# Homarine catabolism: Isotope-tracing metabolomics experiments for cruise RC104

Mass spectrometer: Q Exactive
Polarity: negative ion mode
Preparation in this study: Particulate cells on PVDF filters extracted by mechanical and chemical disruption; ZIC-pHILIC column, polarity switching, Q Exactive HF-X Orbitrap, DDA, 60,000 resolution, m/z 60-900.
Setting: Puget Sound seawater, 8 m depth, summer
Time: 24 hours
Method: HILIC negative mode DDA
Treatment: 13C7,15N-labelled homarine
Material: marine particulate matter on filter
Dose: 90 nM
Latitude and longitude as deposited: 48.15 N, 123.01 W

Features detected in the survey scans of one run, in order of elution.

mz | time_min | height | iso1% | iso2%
212.018 | 11.37 | 3.5e4 | - | -
211.279 | 11.37 | 3.3e4 | - | -
198.078 | 11.37 | 2.1e4 | - | -
95.013 | 11.37 | 2.1e4 | - | -
163.987 | 11.37 | 1.8e4 | - | -
164.082 | 11.37 | 1.8e4 | - | -
125.023 | 11.37 | 1.8e4 | - | -
173.045 | 11.37 | 1.6e4 | - | -
165.077 | 11.37 | 1.5e4 | - | -
163.062 | 11.40 | 6.9e4 | - | -
130.040 | 11.40 | 6.4e4 | - | -
118.040 | 11.40 | 6.2e4 | - | -
143.034 | 11.40 | 6.1e4 | - | -
90.008 | 11.40 | 3.9e4 | - | -
159.067 | 11.40 | 3.9e4 | - | -
189.077 | 11.40 | 2.8e4 | - | -
292.072 | 11.40 | 2.4e4 | - | -
134.071 | 11.40 | 2.3e4 | - | -
89.013 | 11.40 | 1.9e4 | - | -
152.046 | 11.40 | 1.8e4 | - | -
140.918 | 11.40 | 1.7e4 | - | -
260.980 | 11.40 | 1.5e4 | - | -
123.019 | 11.40 | 1.4e4 | - | -
131.035 | 11.42 | 8.4e4 | - | -
134.035 | 11.42 | 6.8e4 | - | -
123.901 | 11.42 | 6.2e4 | - | -
89.023 | 11.42 | 5.9e4 | - | -
197.021 | 11.42 | 5.7e4 | - | -
150.066 | 11.42 | 5.6e4 | - | -
157.051 | 11.42 | 4.9e4 | - | -
147.067 | 11.42 | 4.9e4 | - | -
177.077 | 11.42 | 4.2e4 | - | -
162.066 | 11.42 | 3.8e4 | - | -
172.062 | 11.42 | 3.3e4 | - | -
133.040 | 11.42 | 2.8e4 | - | -
160.051 | 11.42 | 2.8e4 | - | -
149.046 | 11.42 | 2.7e4 | - | -
137.035 | 11.42 | 2.6e4 | - | -
242.080 | 11.42 | 2.6e4 | - | -
119.024 | 11.42 | 2.4e4 | - | -
116.899 | 11.42 | 2.0e4 | - | -
226.964 | 11.42 | 1.8e4 | - | -
184.062 | 11.42 | 1.8e4 | - | -
112.039 | 11.42 | 1.7e4 | - | -
239.140 | 11.42 | 1.6e4 | - | -
108.038 | 11.42 | 1.4e4 | - | -
133.059 | 11.42 | 1.4e4 | - | -
117.928 | 11.42 | 1.4e4 | - | -
116.898 | 11.42 | 1.4e4 | - | -
161.082 | 11.42 | 1.4e4 | - | -
110.043 | 11.42 | 1.3e4 | - | -
256.095 | 11.44 | 6.0e4 | - | -
192.988 | 11.44 | 2.7e4 | - | -
78.958 | 11.44 | 1.8e4 | - | -
118.965 | 11.44 | 1.6e4 | - | -
127.896 | 11.44 | 1.6e4 | - | -
116.006 | 11.44 | 1.4e4 | - | -
95.975 | 11.47 | 1.1e5 | - | -
141.002 | 11.47 | 5.4e4 | - | -
228.064 | 11.47 | 3.5e4 | - | -
79.956 | 11.47 | 3.1e4 | - | -
94.973 | 11.47 | 2.7e4 | - | -
381.110 | 11.47 | 1.8e4 | - | -
61.984 | 11.47 | 1.8e4 | - | -
165.040 | 11.49 | 6.1e4 | - | -
313.931 | 11.49 | 5.1e4 | - | -
157.061 | 11.49 | 4.4e4 | - | -
194.905 | 11.49 | 3.6e4 | - | -
304.071 | 11.49 | 2.9e4 | - | -
319.099 | 11.49 | 2.6e4 | - | -
164.046 | 11.49 | 2.5e4 | - | -
236.953 | 11.49 | 2.3e4 | - | -
155.946 | 11.49 | 2.3e4 | - | -
125.006 | 11.49 | 1.9e4 | - | -
100.945 | 11.49 | 1.9e4 | - | -
271.004 | 11.49 | 1.9e4 | - | -
310.902 | 11.49 | 1.9e4 | - | -
158.046 | 11.49 | 1.8e4 | - | -
127.025 | 11.49 | 1.7e4 | - | -
176.817 | 11.49 | 1.5e4 | - | -
173.957 | 11.51 | 8.5e4 | 15 | -
232.924 | 11.51 | 5.9e4 | - | -
297.973 | 11.51 | 5.4e4 | - | -
98.948 | 11.51 | 3.8e4 | - | -
194.939 | 11.51 | 3.1e4 | - | -
77.968 | 11.51 | 2.0e4 | - | -
125.898 | 11.51 | 1.9e4 | - | -
61.115 | 11.53 | 6.9e4 | - | -
150.937 | 11.53 | 5.7e4 | - | -
174.954 | 11.53 | 4.6e4 | - | -
210.931 | 11.53 | 4.4e4 | - | -
145.013 | 11.53 | 3.2e4 | - | -
228.915 | 11.53 | 2.1e4 | - | -
237.950 | 11.53 | 1.6e4 | - | -
209.934 | 11.53 | 1.4e4 | - | -
114.901 | 11.55 | 3.2e4 | - | -
168.948 | 11.55 | 2.5e4 | - | -
163.999 | 11.55 | 2.3e4 | - | -
190.073 | 11.55 | 2.0e4 | - | -
78.966 | 11.55 | 2.0e4 | - | -
